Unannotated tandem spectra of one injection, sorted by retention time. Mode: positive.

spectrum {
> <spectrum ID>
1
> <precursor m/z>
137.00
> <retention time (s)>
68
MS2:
mz[90.48]=20
mz[95.21]=6
mz[97.51]=6
mz[97.99]=18
mz[99.49]=20
mz[106.89]=7
mz[107.00]=42
mz[107.50]=12
mz[108.00]=6
mz[108.49]=19
mz[109.00]=6
mz[115.49]=6
mz[116.01]=100
mz[116.51]=7
mz[116.97]=10
mz[117.50]=13
mz[118.00]=7
mz[118.50]=6
mz[119.06]=6
mz[119.95]=7
mz[123.36]=7
mz[125.01]=8
mz[126.01]=7
mz[128.01]=6
mz[131.51]=8
mz[133.04]=8
mz[135.05]=6
mz[137.11]=6
}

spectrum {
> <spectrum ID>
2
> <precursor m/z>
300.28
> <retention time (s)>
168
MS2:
mz[70.79]=9
mz[127.03]=7
mz[140.14]=7
mz[162.97]=7
mz[170.11]=8
mz[179.96]=6
mz[197.97]=8
mz[199.00]=7
mz[199.11]=6
mz[214.99]=7
mz[221.00]=6
mz[223.10]=6
mz[229.57]=6
mz[231.00]=9
mz[235.03]=7
mz[239.95]=6
mz[240.24]=8
mz[240.99]=7
mz[249.07]=7
mz[252.88]=7
mz[257.98]=11
mz[263.73]=7
mz[275.19]=6
mz[278.68]=8
mz[279.02]=6
mz[285.28]=11
mz[300.10]=6
mz[300.28]=100
}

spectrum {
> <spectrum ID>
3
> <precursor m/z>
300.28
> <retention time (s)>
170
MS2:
mz[121.15]=8
mz[129.03]=8
mz[140.14]=18
mz[154.94]=7
mz[162.97]=8
mz[167.01]=10
mz[179.97]=14
mz[180.99]=7
mz[183.07]=8
mz[189.10]=7
mz[197.60]=8
mz[222.54]=10
mz[223.06]=7
mz[228.11]=8
mz[239.95]=9
mz[240.99]=21
mz[252.58]=10
mz[255.21]=7
mz[256.09]=8
mz[259.59]=8
mz[260.63]=11
mz[261.12]=8
mz[263.73]=13
mz[264.17]=11
mz[271.94]=7
mz[273.01]=8
mz[300.12]=7
mz[300.28]=100
}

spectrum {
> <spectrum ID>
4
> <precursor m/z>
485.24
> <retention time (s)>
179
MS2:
mz[139.13]=24
mz[140.96]=24
mz[155.07]=26
mz[157.07]=26
mz[198.13]=27
mz[227.17]=25
mz[239.15]=26
mz[255.14]=31
mz[288.60]=28
mz[326.99]=29
mz[337.24]=27
mz[368.88]=24
mz[371.84]=24
mz[401.14]=23
mz[403.15]=28
mz[405.30]=22
mz[412.28]=36
mz[413.27]=100
mz[425.93]=23
mz[430.30]=22
mz[439.84]=32
mz[448.31]=28
mz[449.33]=28
mz[466.32]=22
mz[470.28]=33
mz[483.14]=30
mz[485.05]=24
mz[485.23]=72
}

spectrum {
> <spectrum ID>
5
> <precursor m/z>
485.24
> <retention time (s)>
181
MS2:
mz[120.72]=17
mz[156.50]=18
mz[163.15]=19
mz[185.13]=19
mz[187.04]=18
mz[209.13]=23
mz[213.17]=25
mz[226.17]=22
mz[227.18]=18
mz[286.99]=22
mz[313.34]=19
mz[319.24]=18
mz[383.59]=20
mz[393.20]=20
mz[395.26]=27
mz[397.23]=22
mz[412.28]=26
mz[413.19]=18
mz[413.27]=56
mz[414.28]=23
mz[451.64]=19
mz[460.29]=18
mz[466.32]=28
mz[467.78]=22
mz[470.29]=43
mz[471.32]=27
mz[476.30]=23
mz[485.24]=100
}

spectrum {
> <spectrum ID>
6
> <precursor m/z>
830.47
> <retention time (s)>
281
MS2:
mz[111.02]=4
mz[135.05]=6
mz[214.04]=6
mz[223.10]=5
mz[243.94]=4
mz[311.93]=5
mz[441.28]=5
mz[450.77]=5
mz[453.22]=9
mz[472.28]=5
mz[514.96]=4
mz[520.93]=5
mz[558.85]=7
mz[563.03]=5
mz[619.32]=6
mz[689.39]=5
mz[691.76]=5
mz[693.37]=4
mz[694.85]=4
mz[709.77]=6
mz[713.36]=5
mz[719.24]=5
mz[731.40]=5
mz[742.76]=5
mz[744.18]=4
mz[768.68]=5
mz[826.90]=5
mz[830.47]=100
}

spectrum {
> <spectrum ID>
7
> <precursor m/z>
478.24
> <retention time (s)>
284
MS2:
mz[100.44]=2
mz[141.00]=2
mz[149.07]=2
mz[236.08]=2
mz[238.78]=2
mz[248.36]=2
mz[278.89]=2
mz[295.12]=2
mz[298.91]=2
mz[316.34]=2
mz[332.19]=2
mz[336.90]=2
mz[361.34]=2
mz[366.19]=2
mz[387.14]=2
mz[389.72]=2
mz[399.21]=2
mz[404.86]=2
mz[410.16]=2
mz[417.17]=2
mz[431.57]=2
mz[455.54]=2
mz[459.08]=2
mz[471.01]=2
mz[471.67]=2
mz[477.91]=2
mz[478.17]=3
mz[478.23]=100
}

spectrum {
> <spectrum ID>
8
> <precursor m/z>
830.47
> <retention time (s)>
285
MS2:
mz[452.22]=3
mz[454.23]=1
mz[462.21]=1
mz[470.23]=3
mz[554.84]=1
mz[555.25]=1
mz[587.68]=1
mz[637.38]=1
mz[646.34]=3
mz[646.44]=1
mz[647.35]=3
mz[685.40]=2
mz[692.36]=1
mz[697.39]=1
mz[708.35]=3
mz[713.39]=2
mz[714.40]=3
mz[717.39]=2
mz[718.39]=2
mz[730.42]=2
mz[731.40]=2
mz[732.41]=3
mz[733.40]=2
mz[766.25]=1
mz[769.70]=2
mz[772.36]=1
mz[830.36]=2
mz[830.47]=100
}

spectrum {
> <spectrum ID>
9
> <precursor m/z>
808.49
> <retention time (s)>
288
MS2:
mz[103.06]=6
mz[216.13]=7
mz[217.16]=6
mz[219.93]=6
mz[220.17]=7
mz[228.10]=11
mz[229.10]=10
mz[262.14]=18
mz[263.15]=8
mz[301.22]=7
mz[331.17]=18
mz[331.20]=28
mz[332.20]=6
mz[359.20]=11
mz[374.96]=6
mz[379.25]=9
mz[432.85]=6
mz[444.25]=25
mz[445.30]=7
mz[446.27]=6
mz[523.04]=7
mz[543.31]=14
mz[562.78]=6
mz[704.95]=7
mz[712.27]=7
mz[725.73]=7
mz[726.21]=6
mz[808.49]=100
}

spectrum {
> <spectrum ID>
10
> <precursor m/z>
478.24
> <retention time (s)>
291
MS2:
mz[127.08]=1
mz[193.82]=1
mz[210.80]=1
mz[219.79]=1
mz[227.05]=1
mz[244.27]=1
mz[264.16]=1
mz[283.10]=1
mz[285.35]=1
mz[326.90]=1
mz[357.93]=1
mz[368.37]=1
mz[371.69]=1
mz[378.93]=1
mz[388.84]=1
mz[396.32]=1
mz[406.23]=1
mz[414.26]=1
mz[418.91]=1
mz[421.70]=1
mz[423.72]=1
mz[428.18]=1
mz[442.25]=1
mz[451.42]=1
mz[473.17]=1
mz[478.14]=1
mz[478.23]=100
mz[478.54]=1
}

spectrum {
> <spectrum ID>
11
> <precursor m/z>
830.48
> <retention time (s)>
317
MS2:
mz[135.05]=2
mz[243.94]=3
mz[256.96]=2
mz[263.15]=2
mz[333.10]=3
mz[401.24]=2
mz[423.59]=3
mz[452.22]=4
mz[497.25]=3
mz[547.13]=3
mz[562.76]=2
mz[646.34]=5
mz[648.80]=3
mz[707.43]=3
mz[713.38]=4
mz[720.77]=2
mz[731.41]=4
mz[731.89]=3
mz[732.40]=2
mz[733.86]=2
mz[734.41]=3
mz[735.32]=3
mz[746.94]=3
mz[754.25]=3
mz[770.64]=2
mz[788.40]=3
mz[830.47]=100
mz[830.57]=3
}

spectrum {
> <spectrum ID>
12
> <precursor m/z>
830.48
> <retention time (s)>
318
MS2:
mz[203.08]=3
mz[226.96]=3
mz[249.72]=4
mz[283.82]=3
mz[288.16]=3
mz[302.23]=4
mz[322.17]=4
mz[423.74]=3
mz[515.85]=3
mz[529.48]=3
mz[553.28]=3
mz[599.32]=3
mz[604.32]=4
mz[624.31]=3
mz[652.36]=3
mz[665.12]=3
mz[685.70]=3
mz[688.63]=3
mz[692.40]=3
mz[708.36]=3
mz[714.39]=4
mz[726.34]=3
mz[732.47]=3
mz[783.50]=3
mz[785.47]=3
mz[826.16]=4
mz[830.34]=3
mz[830.47]=100
}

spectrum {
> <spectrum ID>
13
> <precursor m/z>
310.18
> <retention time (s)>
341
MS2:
mz[112.75]=10
mz[114.57]=7
mz[177.06]=7
mz[180.10]=9
mz[197.02]=8
mz[202.90]=18
mz[206.10]=9
mz[214.91]=8
mz[232.03]=10
mz[232.93]=7
mz[252.90]=8
mz[255.57]=8
mz[275.22]=8
mz[284.69]=7
mz[295.24]=7
mz[308.11]=7
mz[308.16]=11
mz[310.12]=5
mz[310.18]=100
}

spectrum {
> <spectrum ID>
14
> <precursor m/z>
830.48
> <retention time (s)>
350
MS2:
mz[124.79]=3
mz[132.99]=2
mz[149.13]=2
mz[158.96]=2
mz[220.93]=3
mz[226.95]=4
mz[288.16]=2
mz[288.92]=4
mz[305.16]=2
mz[371.16]=2
mz[373.57]=2
mz[423.86]=2
mz[452.22]=3
mz[453.22]=2
mz[470.23]=3
mz[494.23]=2
mz[646.35]=2
mz[647.35]=4
mz[708.36]=5
mz[713.38]=5
mz[731.40]=4
mz[737.03]=2
mz[745.16]=2
mz[760.89]=2
mz[791.90]=2
mz[830.36]=2
mz[830.47]=100
mz[830.61]=2
}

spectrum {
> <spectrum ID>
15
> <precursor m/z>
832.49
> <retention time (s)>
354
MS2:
mz[452.21]=5
mz[583.30]=2
mz[646.35]=3
mz[648.35]=2
mz[649.36]=2
mz[692.36]=2
mz[708.36]=6
mz[710.35]=2
mz[713.39]=3
mz[715.41]=2
mz[731.40]=6
mz[732.40]=3
mz[733.41]=5
mz[736.37]=3
mz[830.47]=71
mz[832.48]=100
}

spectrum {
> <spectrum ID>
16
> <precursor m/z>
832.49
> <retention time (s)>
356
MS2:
mz[452.21]=2
mz[524.24]=3
mz[552.26]=2
mz[646.35]=3
mz[647.35]=2
mz[648.36]=3
mz[649.37]=2
mz[651.33]=2
mz[692.36]=2
mz[708.36]=3
mz[713.39]=2
mz[715.40]=5
mz[716.40]=2
mz[717.42]=2
mz[731.39]=2
mz[733.41]=5
mz[830.47]=51
mz[832.48]=100
}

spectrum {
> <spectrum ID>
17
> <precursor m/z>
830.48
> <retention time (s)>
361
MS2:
mz[226.95]=5
mz[292.23]=3
mz[359.13]=3
mz[452.21]=4
mz[539.26]=3
mz[583.31]=3
mz[607.58]=2
mz[646.34]=4
mz[647.35]=3
mz[648.38]=3
mz[649.36]=2
mz[651.33]=3
mz[685.76]=3
mz[693.82]=2
mz[708.35]=3
mz[709.36]=2
mz[713.39]=4
mz[714.38]=2
mz[715.40]=8
mz[720.03]=2
mz[730.43]=2
mz[731.41]=3
mz[733.41]=3
mz[734.42]=3
mz[774.82]=2
mz[804.46]=3
mz[830.33]=4
mz[830.47]=100
}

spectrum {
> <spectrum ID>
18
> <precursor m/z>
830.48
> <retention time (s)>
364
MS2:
mz[135.05]=3
mz[136.06]=2
mz[203.09]=2
mz[220.93]=2
mz[226.95]=3
mz[454.22]=2
mz[538.26]=2
mz[553.30]=2
mz[627.11]=3
mz[637.74]=2
mz[646.34]=4
mz[647.35]=4
mz[648.35]=5
mz[686.40]=3
mz[692.36]=4
mz[705.27]=2
mz[713.38]=7
mz[715.41]=3
mz[716.41]=3
mz[731.40]=4
mz[732.40]=4
mz[735.43]=2
mz[763.79]=2
mz[771.47]=2
mz[795.89]=2
mz[826.66]=3
mz[830.47]=100
mz[830.63]=4
}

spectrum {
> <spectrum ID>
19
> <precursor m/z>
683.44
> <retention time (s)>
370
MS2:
mz[173.09]=3
mz[186.09]=3
mz[215.08]=3
mz[226.96]=7
mz[243.14]=3
mz[262.92]=3
mz[301.13]=3
mz[371.19]=3
mz[418.89]=2
mz[424.22]=3
mz[478.83]=3
mz[485.81]=3
mz[509.83]=3
mz[550.31]=3
mz[566.29]=3
mz[587.77]=2
mz[588.89]=2
mz[591.31]=3
mz[607.96]=3
mz[609.19]=3
mz[629.42]=2
mz[630.85]=3
mz[641.92]=3
mz[663.47]=3
mz[680.89]=3
mz[683.10]=2
mz[683.32]=3
mz[683.43]=100
}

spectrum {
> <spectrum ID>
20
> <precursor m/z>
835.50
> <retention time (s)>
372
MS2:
mz[185.05]=8
mz[207.88]=7
mz[226.95]=19
mz[248.10]=9
mz[268.06]=8
mz[320.89]=7
mz[354.15]=8
mz[368.21]=7
mz[423.72]=9
mz[452.22]=9
mz[470.23]=7
mz[560.88]=8
mz[583.32]=7
mz[646.34]=8
mz[648.36]=9
mz[651.31]=7
mz[663.56]=9
mz[715.39]=11
mz[716.41]=8
mz[718.71]=7
mz[733.40]=8
mz[745.83]=7
mz[750.00]=7
mz[759.04]=7
mz[780.93]=7
mz[831.47]=39
mz[832.48]=100
mz[833.48]=74
}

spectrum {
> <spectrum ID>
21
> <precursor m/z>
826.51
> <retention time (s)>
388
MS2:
mz[253.17]=23
mz[263.14]=42
mz[353.15]=27
mz[391.95]=24
mz[445.25]=40
mz[494.91]=27
mz[507.14]=23
mz[600.73]=21
mz[610.27]=22
mz[646.35]=35
mz[647.35]=28
mz[651.33]=24
mz[652.33]=26
mz[684.73]=21
mz[692.36]=21
mz[708.35]=68
mz[713.38]=38
mz[715.39]=32
mz[715.44]=23
mz[718.16]=24
mz[731.40]=55
mz[732.39]=30
mz[737.79]=28
mz[757.35]=21
mz[758.02]=24
mz[768.38]=23
mz[810.50]=21
mz[826.49]=100
}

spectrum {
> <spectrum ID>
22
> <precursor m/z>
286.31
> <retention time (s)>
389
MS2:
mz[54.69]=6
mz[94.43]=8
mz[103.07]=8
mz[109.10]=7
mz[134.98]=7
mz[140.08]=7
mz[140.16]=8
mz[142.16]=6
mz[147.08]=6
mz[174.08]=8
mz[187.02]=6
mz[187.17]=6
mz[214.78]=8
mz[220.94]=7
mz[224.07]=7
mz[233.13]=10
mz[243.07]=8
mz[243.15]=6
mz[245.96]=7
mz[251.93]=8
mz[275.64]=6
mz[284.13]=6
mz[284.20]=6
mz[284.30]=15
mz[284.33]=6
mz[286.15]=5
mz[286.31]=100
}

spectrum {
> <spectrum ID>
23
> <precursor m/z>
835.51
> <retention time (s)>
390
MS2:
mz[288.92]=10
mz[430.90]=7
mz[453.21]=15
mz[470.23]=16
mz[475.18]=8
mz[498.91]=9
mz[508.23]=14
mz[552.28]=9
mz[553.33]=8
mz[633.36]=9
mz[639.06]=8
mz[643.77]=8
mz[646.35]=14
mz[650.38]=8
mz[692.35]=10
mz[708.37]=16
mz[712.24]=8
mz[714.40]=13
mz[717.40]=8
mz[740.21]=11
mz[751.41]=9
mz[765.75]=9
mz[831.47]=65
mz[832.48]=100
mz[832.58]=8
mz[833.48]=56
mz[833.59]=9
mz[835.50]=54
}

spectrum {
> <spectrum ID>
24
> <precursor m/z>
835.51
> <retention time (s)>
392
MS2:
mz[135.06]=7
mz[226.95]=17
mz[371.17]=5
mz[391.87]=5
mz[399.83]=5
mz[453.23]=5
mz[468.21]=5
mz[487.43]=6
mz[554.86]=5
mz[609.28]=6
mz[614.77]=5
mz[648.36]=12
mz[650.38]=13
mz[699.73]=5
mz[700.08]=5
mz[709.38]=5
mz[714.40]=12
mz[715.39]=6
mz[733.42]=7
mz[735.42]=6
mz[758.63]=5
mz[791.35]=5
mz[810.04]=5
mz[831.47]=39
mz[832.48]=100
mz[833.36]=6
mz[833.48]=59
mz[835.50]=82
}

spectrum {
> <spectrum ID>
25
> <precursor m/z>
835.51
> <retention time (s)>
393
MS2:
mz[158.96]=14
mz[175.96]=9
mz[226.95]=11
mz[268.10]=10
mz[292.16]=8
mz[399.99]=8
mz[452.21]=17
mz[453.22]=13
mz[470.22]=13
mz[566.87]=10
mz[648.37]=17
mz[649.36]=10
mz[650.37]=9
mz[651.37]=10
mz[662.67]=8
mz[690.28]=7
mz[708.36]=23
mz[709.38]=12
mz[711.22]=12
mz[714.40]=8
mz[715.39]=12
mz[718.42]=14
mz[735.43]=23
mz[789.99]=7
mz[831.46]=47
mz[832.48]=100
mz[833.48]=67
mz[835.50]=82
}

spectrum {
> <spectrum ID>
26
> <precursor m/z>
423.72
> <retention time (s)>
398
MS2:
mz[105.07]=7
mz[141.15]=7
mz[177.09]=10
mz[193.06]=9
mz[201.11]=9
mz[221.93]=9
mz[248.16]=8
mz[286.60]=8
mz[288.92]=17
mz[293.15]=7
mz[294.15]=10
mz[317.14]=9
mz[339.91]=7
mz[354.88]=8
mz[361.25]=8
mz[361.88]=8
mz[365.14]=8
mz[369.15]=9
mz[385.67]=9
mz[387.75]=11
mz[391.23]=8
mz[401.17]=10
mz[417.22]=6
mz[421.23]=6
mz[421.29]=5
mz[421.86]=7
mz[423.42]=11
mz[423.72]=100
}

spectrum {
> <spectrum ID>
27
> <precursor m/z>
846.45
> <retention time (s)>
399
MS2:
mz[132.98]=4
mz[286.10]=5
mz[288.15]=4
mz[457.81]=4
mz[467.25]=4
mz[469.18]=5
mz[485.17]=4
mz[493.80]=4
mz[503.97]=4
mz[510.76]=4
mz[577.87]=4
mz[599.27]=4
mz[652.08]=4
mz[654.34]=4
mz[663.37]=4
mz[708.36]=4
mz[711.44]=4
mz[724.34]=5
mz[729.37]=5
mz[747.37]=5
mz[748.39]=6
mz[749.39]=4
mz[751.27]=4
mz[783.71]=4
mz[844.49]=16
mz[846.44]=100
mz[846.55]=8
mz[846.66]=5
}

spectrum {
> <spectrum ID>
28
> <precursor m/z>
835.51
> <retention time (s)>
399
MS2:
mz[288.16]=3
mz[647.35]=6
mz[648.35]=5
mz[714.39]=4
mz[715.39]=4
mz[732.40]=5
mz[733.40]=4
mz[831.47]=100
mz[832.47]=70
mz[833.48]=21
mz[835.50]=5
}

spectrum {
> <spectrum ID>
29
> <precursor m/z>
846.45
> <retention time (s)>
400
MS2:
mz[106.95]=3
mz[217.12]=3
mz[226.95]=4
mz[242.93]=3
mz[303.00]=3
mz[377.24]=3
mz[389.17]=3
mz[468.19]=5
mz[468.21]=4
mz[488.20]=3
mz[662.32]=4
mz[708.33]=3
mz[724.34]=4
mz[725.32]=3
mz[727.41]=4
mz[730.37]=4
mz[734.37]=3
mz[734.45]=3
mz[748.37]=3
mz[748.54]=3
mz[748.69]=3
mz[752.03]=3
mz[774.21]=3
mz[778.26]=3
mz[781.25]=3
mz[791.81]=3
mz[844.48]=15
mz[846.44]=100
}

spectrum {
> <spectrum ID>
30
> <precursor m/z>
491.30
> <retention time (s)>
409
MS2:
mz[200.95]=4
mz[220.94]=4
mz[221.12]=5
mz[288.92]=4
mz[299.21]=4
mz[316.88]=3
mz[319.11]=4
mz[324.85]=4
mz[356.91]=4
mz[360.89]=3
mz[366.16]=5
mz[372.17]=5
mz[399.87]=4
mz[401.17]=5
mz[410.97]=4
mz[411.68]=5
mz[420.88]=5
mz[424.89]=3
mz[424.94]=4
mz[425.03]=4
mz[442.20]=4
mz[449.43]=4
mz[453.13]=4
mz[460.23]=4
mz[467.14]=4
mz[488.36]=6
mz[491.25]=4
mz[491.30]=100
}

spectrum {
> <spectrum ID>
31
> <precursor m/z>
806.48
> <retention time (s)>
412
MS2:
mz[158.96]=7
mz[176.02]=7
mz[177.10]=7
mz[226.95]=10
mz[228.11]=7
mz[229.14]=7
mz[262.13]=14
mz[331.16]=10
mz[331.20]=15
mz[332.21]=10
mz[379.25]=7
mz[444.25]=7
mz[445.26]=7
mz[452.21]=7
mz[506.74]=7
mz[547.36]=7
mz[622.35]=8
mz[636.98]=7
mz[672.28]=7
mz[683.96]=7
mz[689.39]=9
mz[692.37]=7
mz[707.41]=7
mz[710.42]=7
mz[712.71]=8
mz[742.88]=7
mz[779.97]=9
mz[806.47]=100
}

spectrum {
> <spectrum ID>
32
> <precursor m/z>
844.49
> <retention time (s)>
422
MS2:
mz[169.22]=2
mz[226.95]=4
mz[252.11]=2
mz[262.15]=2
mz[270.15]=2
mz[300.00]=2
mz[379.24]=2
mz[466.22]=2
mz[484.27]=2
mz[498.80]=2
mz[607.34]=2
mz[646.34]=4
mz[648.39]=2
mz[706.39]=2
mz[708.90]=2
mz[722.37]=3
mz[727.40]=2
mz[728.40]=2
mz[731.40]=3
mz[733.42]=3
mz[745.40]=4
mz[746.40]=2
mz[764.22]=2
mz[764.81]=2
mz[785.73]=2
mz[842.53]=2
mz[844.48]=100
mz[844.74]=3
}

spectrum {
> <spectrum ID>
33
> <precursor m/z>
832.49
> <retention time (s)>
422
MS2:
mz[200.96]=4
mz[219.14]=6
mz[268.10]=6
mz[326.14]=6
mz[343.28]=5
mz[353.15]=8
mz[452.22]=8
mz[453.21]=7
mz[468.24]=5
mz[485.20]=4
mz[509.60]=4
mz[575.27]=6
mz[592.30]=5
mz[623.62]=6
mz[646.35]=5
mz[649.36]=7
mz[650.39]=5
mz[692.32]=4
mz[708.40]=6
mz[715.41]=5
mz[717.49]=5
mz[731.40]=5
mz[733.41]=15
mz[734.43]=10
mz[735.43]=7
mz[776.33]=5
mz[830.47]=56
mz[832.48]=100
}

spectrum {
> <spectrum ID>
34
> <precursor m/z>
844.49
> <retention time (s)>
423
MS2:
mz[226.95]=3
mz[292.15]=2
mz[305.16]=2
mz[324.17]=2
mz[466.23]=4
mz[467.23]=2
mz[481.25]=2
mz[483.24]=2
mz[484.24]=3
mz[534.28]=2
mz[599.82]=2
mz[620.05]=2
mz[646.35]=4
mz[659.16]=2
mz[686.27]=2
mz[704.70]=2
mz[706.33]=2
mz[718.54]=2
mz[718.68]=2
mz[722.37]=3
mz[728.39]=2
mz[731.39]=3
mz[731.42]=4
mz[732.41]=2
mz[745.42]=2
mz[759.03]=2
mz[783.18]=2
mz[844.48]=100
}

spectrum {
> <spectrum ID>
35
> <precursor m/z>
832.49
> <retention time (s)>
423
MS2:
mz[67.64]=6
mz[166.05]=6
mz[194.94]=7
mz[226.95]=14
mz[288.93]=13
mz[327.24]=7
mz[353.20]=6
mz[425.15]=7
mz[425.83]=6
mz[452.21]=19
mz[470.23]=12
mz[572.35]=6
mz[702.79]=7
mz[702.87]=6
mz[705.81]=8
mz[708.35]=6
mz[709.36]=9
mz[716.40]=9
mz[716.44]=6
mz[727.82]=11
mz[731.40]=10
mz[735.43]=8
mz[761.78]=7
mz[783.78]=8
mz[789.53]=6
mz[830.46]=40
mz[832.14]=8
mz[832.48]=100
}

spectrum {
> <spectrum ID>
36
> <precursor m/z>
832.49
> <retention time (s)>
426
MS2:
mz[220.94]=5
mz[270.95]=5
mz[353.20]=4
mz[451.27]=4
mz[452.21]=8
mz[480.23]=5
mz[509.18]=4
mz[510.78]=5
mz[539.26]=5
mz[583.33]=5
mz[646.36]=9
mz[649.35]=5
mz[681.75]=4
mz[688.26]=5
mz[708.41]=6
mz[715.39]=7
mz[717.41]=5
mz[717.55]=5
mz[722.77]=5
mz[731.40]=6
mz[733.41]=5
mz[734.39]=5
mz[735.44]=6
mz[761.64]=5
mz[780.72]=4
mz[829.21]=5
mz[830.46]=32
mz[832.48]=100
}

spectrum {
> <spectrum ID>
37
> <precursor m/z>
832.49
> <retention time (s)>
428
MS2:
mz[226.96]=11
mz[288.92]=13
mz[308.16]=5
mz[353.16]=5
mz[452.22]=9
mz[470.24]=11
mz[491.33]=5
mz[560.87]=7
mz[561.38]=7
mz[585.06]=5
mz[646.37]=6
mz[648.36]=10
mz[649.39]=5
mz[661.89]=6
mz[670.78]=7
mz[677.24]=6
mz[687.27]=7
mz[708.38]=10
mz[715.41]=15
mz[733.40]=6
mz[737.46]=6
mz[748.82]=6
mz[755.76]=5
mz[764.84]=7
mz[829.12]=5
mz[829.46]=5
mz[830.47]=18
mz[832.48]=100
}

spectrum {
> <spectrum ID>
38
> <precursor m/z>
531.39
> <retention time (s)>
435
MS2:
mz[113.02]=6
mz[151.07]=5
mz[158.91]=9
mz[183.07]=6
mz[223.11]=5
mz[226.96]=6
mz[235.09]=8
mz[258.93]=6
mz[297.18]=6
mz[307.15]=7
mz[348.29]=7
mz[367.89]=6
mz[373.71]=5
mz[399.28]=6
mz[421.86]=5
mz[431.81]=6
mz[437.98]=7
mz[459.09]=6
mz[463.19]=12
mz[473.18]=7
mz[474.97]=6
mz[488.85]=6
mz[497.21]=6
mz[527.33]=6
mz[528.27]=5
mz[529.25]=6
mz[529.33]=8
mz[531.39]=100
}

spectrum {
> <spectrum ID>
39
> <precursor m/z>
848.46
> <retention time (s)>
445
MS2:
mz[90.97]=5
mz[158.97]=5
mz[175.95]=5
mz[220.94]=6
mz[227.94]=5
mz[288.92]=5
mz[293.14]=6
mz[297.98]=5
mz[301.18]=6
mz[323.11]=5
mz[353.16]=5
mz[446.89]=5
mz[447.91]=6
mz[475.19]=6
mz[575.13]=5
mz[717.55]=5
mz[724.33]=5
mz[732.37]=5
mz[761.93]=5
mz[777.75]=5
mz[777.86]=5
mz[779.74]=5
mz[800.98]=5
mz[844.49]=6
mz[845.47]=6
mz[846.50]=14
mz[848.46]=100
mz[848.75]=5
}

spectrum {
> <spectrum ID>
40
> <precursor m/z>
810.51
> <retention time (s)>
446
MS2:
mz[106.63]=5
mz[129.01]=6
mz[129.21]=5
mz[219.11]=5
mz[222.18]=5
mz[226.95]=9
mz[228.10]=10
mz[246.11]=11
mz[262.14]=11
mz[330.33]=5
mz[331.16]=9
mz[331.20]=29
mz[332.20]=7
mz[359.19]=8
mz[364.26]=5
mz[416.24]=5
mz[440.81]=5
mz[444.25]=40
mz[445.25]=14
mz[484.77]=5
mz[543.32]=19
mz[544.31]=10
mz[563.75]=6
mz[610.84]=8
mz[676.87]=6
mz[714.79]=5
mz[741.94]=6
mz[810.50]=100
}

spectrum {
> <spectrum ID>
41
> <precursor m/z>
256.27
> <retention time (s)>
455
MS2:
mz[59.07]=4
mz[78.67]=4
mz[95.09]=4
mz[103.99]=5
mz[110.15]=5
mz[111.85]=4
mz[113.06]=5
mz[119.09]=5
mz[122.09]=4
mz[123.12]=4
mz[153.30]=4
mz[158.93]=5
mz[163.12]=4
mz[171.24]=5
mz[182.98]=5
mz[185.13]=4
mz[196.87]=4
mz[201.14]=5
mz[208.39]=5
mz[214.15]=5
mz[214.93]=4
mz[222.66]=5
mz[231.91]=4
mz[254.10]=5
mz[254.15]=4
mz[256.26]=100
mz[256.30]=7
}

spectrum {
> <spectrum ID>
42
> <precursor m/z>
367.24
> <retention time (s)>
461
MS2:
mz[58.62]=5
mz[71.83]=5
mz[79.82]=8
mz[103.26]=5
mz[106.88]=5
mz[121.54]=5
mz[123.04]=6
mz[129.02]=5
mz[154.04]=6
mz[156.14]=7
mz[167.96]=6
mz[169.09]=6
mz[172.11]=5
mz[173.12]=5
mz[180.68]=6
mz[181.08]=5
mz[181.12]=5
mz[183.10]=6
mz[254.90]=6
mz[288.93]=6
mz[308.27]=6
mz[318.97]=6
mz[327.24]=11
mz[329.24]=6
mz[333.91]=5
mz[345.22]=6
mz[346.21]=6
mz[367.24]=100
}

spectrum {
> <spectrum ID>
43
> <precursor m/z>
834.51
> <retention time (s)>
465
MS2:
mz[135.01]=8
mz[181.05]=8
mz[226.95]=27
mz[283.98]=10
mz[288.93]=12
mz[350.90]=8
mz[369.33]=9
mz[471.26]=10
mz[505.98]=9
mz[513.37]=9
mz[541.81]=9
mz[648.36]=8
mz[650.38]=9
mz[653.32]=8
mz[691.73]=9
mz[702.89]=8
mz[708.34]=8
mz[715.41]=8
mz[729.77]=9
mz[730.71]=8
mz[760.34]=8
mz[787.31]=8
mz[791.31]=8
mz[792.06]=8
mz[793.42]=8
mz[831.45]=10
mz[832.48]=39
mz[834.50]=100
}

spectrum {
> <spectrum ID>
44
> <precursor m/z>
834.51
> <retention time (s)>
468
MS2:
mz[203.07]=7
mz[226.95]=11
mz[257.25]=7
mz[265.10]=6
mz[288.92]=7
mz[294.94]=8
mz[430.91]=7
mz[440.89]=7
mz[452.22]=10
mz[455.19]=7
mz[482.30]=7
mz[560.85]=7
mz[591.27]=6
mz[626.84]=7
mz[628.80]=6
mz[659.68]=7
mz[672.83]=7
mz[694.91]=8
mz[702.02]=6
mz[717.42]=11
mz[733.40]=7
mz[756.76]=8
mz[758.89]=7
mz[773.87]=7
mz[791.42]=6
mz[826.36]=7
mz[832.48]=30
mz[834.50]=100
}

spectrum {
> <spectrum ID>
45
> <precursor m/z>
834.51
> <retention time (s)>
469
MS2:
mz[71.99]=8
mz[226.95]=20
mz[282.15]=9
mz[286.02]=8
mz[288.92]=12
mz[292.19]=7
mz[354.89]=8
mz[357.14]=8
mz[452.21]=12
mz[492.89]=8
mz[576.93]=9
mz[591.26]=7
mz[629.86]=8
mz[650.39]=11
mz[672.88]=7
mz[697.97]=7
mz[698.11]=8
mz[717.42]=11
mz[736.74]=8
mz[737.43]=7
mz[747.25]=9
mz[748.35]=8
mz[769.29]=8
mz[775.10]=8
mz[832.17]=8
mz[832.48]=39
mz[834.50]=100
mz[834.89]=8
}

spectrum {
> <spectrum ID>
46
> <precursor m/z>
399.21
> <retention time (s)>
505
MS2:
mz[101.22]=3
mz[156.14]=2
mz[158.97]=3
mz[181.08]=2
mz[184.17]=2
mz[185.04]=2
mz[197.06]=2
mz[198.05]=2
mz[207.21]=2
mz[220.93]=2
mz[225.14]=2
mz[228.75]=2
mz[258.12]=2
mz[282.12]=2
mz[283.26]=2
mz[289.08]=2
mz[299.15]=2
mz[300.13]=2
mz[337.95]=2
mz[341.92]=2
mz[343.26]=2
mz[345.59]=2
mz[357.14]=1
mz[392.61]=2
mz[397.35]=2
mz[399.09]=3
mz[399.21]=100
mz[399.30]=5
}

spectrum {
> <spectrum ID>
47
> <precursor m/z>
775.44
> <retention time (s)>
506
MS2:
mz[152.07]=4
mz[156.15]=5
mz[157.14]=4
mz[158.96]=5
mz[220.93]=5
mz[226.95]=14
mz[243.07]=4
mz[246.07]=4
mz[288.92]=4
mz[289.42]=4
mz[301.22]=4
mz[319.15]=4
mz[390.08]=4
mz[397.17]=4
mz[399.21]=100
mz[400.22]=14
mz[401.20]=7
mz[401.50]=6
mz[402.22]=4
mz[419.76]=4
mz[433.29]=4
mz[456.94]=4
mz[474.37]=4
mz[480.77]=4
mz[555.21]=4
mz[665.72]=4
mz[697.67]=5
mz[772.49]=4
}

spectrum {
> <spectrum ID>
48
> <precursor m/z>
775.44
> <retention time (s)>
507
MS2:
mz[135.78]=4
mz[157.14]=6
mz[226.95]=7
mz[227.95]=5
mz[242.93]=4
mz[244.08]=4
mz[288.92]=9
mz[300.14]=6
mz[329.24]=5
mz[357.15]=4
mz[399.06]=5
mz[399.21]=100
mz[399.31]=4
mz[400.21]=42
mz[401.21]=24
mz[430.90]=4
mz[434.90]=4
mz[453.38]=6
mz[462.94]=4
mz[498.90]=5
mz[507.13]=4
mz[571.14]=5
mz[599.67]=5
mz[665.30]=4
mz[703.89]=5
mz[709.74]=5
mz[766.39]=4
mz[773.47]=5
}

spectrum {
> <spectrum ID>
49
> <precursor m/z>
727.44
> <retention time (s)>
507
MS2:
mz[158.96]=4
mz[206.11]=5
mz[235.13]=4
mz[243.08]=4
mz[243.94]=4
mz[267.79]=5
mz[275.89]=4
mz[276.15]=4
mz[280.89]=4
mz[318.66]=4
mz[332.14]=4
mz[355.28]=4
mz[395.96]=4
mz[399.21]=100
mz[399.39]=4
mz[399.81]=4
mz[400.22]=21
mz[401.21]=17
mz[402.22]=5
mz[440.24]=6
mz[492.22]=5
mz[504.82]=4
mz[509.90]=4
mz[524.82]=4
mz[551.31]=6
mz[592.85]=4
mz[619.67]=4
mz[686.42]=4
}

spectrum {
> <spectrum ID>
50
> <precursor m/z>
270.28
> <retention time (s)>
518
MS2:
mz[54.38]=7
mz[99.20]=7
mz[130.71]=6
mz[135.07]=7
mz[137.10]=10
mz[158.96]=17
mz[159.97]=6
mz[163.99]=10
mz[169.12]=6
mz[193.14]=7
mz[205.04]=8
mz[212.14]=9
mz[231.84]=6
mz[236.26]=8
mz[243.93]=9
mz[246.10]=7
mz[247.87]=7
mz[248.01]=6
mz[268.09]=7
mz[268.55]=7
mz[270.28]=100
}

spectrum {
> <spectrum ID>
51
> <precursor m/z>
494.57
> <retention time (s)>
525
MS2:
mz[72.16]=7
mz[158.96]=7
mz[193.12]=7
mz[197.07]=7
mz[220.94]=10
mz[221.18]=8
mz[226.95]=26
mz[237.06]=9
mz[267.09]=7
mz[284.87]=7
mz[288.92]=7
mz[289.77]=7
mz[293.19]=7
mz[300.93]=7
mz[325.17]=10
mz[331.23]=9
mz[356.90]=7
mz[390.80]=7
mz[424.90]=8
mz[427.28]=7
mz[429.24]=7
mz[459.28]=9
mz[478.29]=7
mz[478.62]=8
mz[492.30]=9
mz[492.56]=7
mz[494.56]=100
mz[494.62]=17
}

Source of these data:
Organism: Cyanobacteria
MS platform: maXis
Preparation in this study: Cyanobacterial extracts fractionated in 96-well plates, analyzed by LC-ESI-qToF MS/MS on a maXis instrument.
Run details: method: LC-ESI-qToF MS/MS, maXis
Study: Cyanobacteria
Accession: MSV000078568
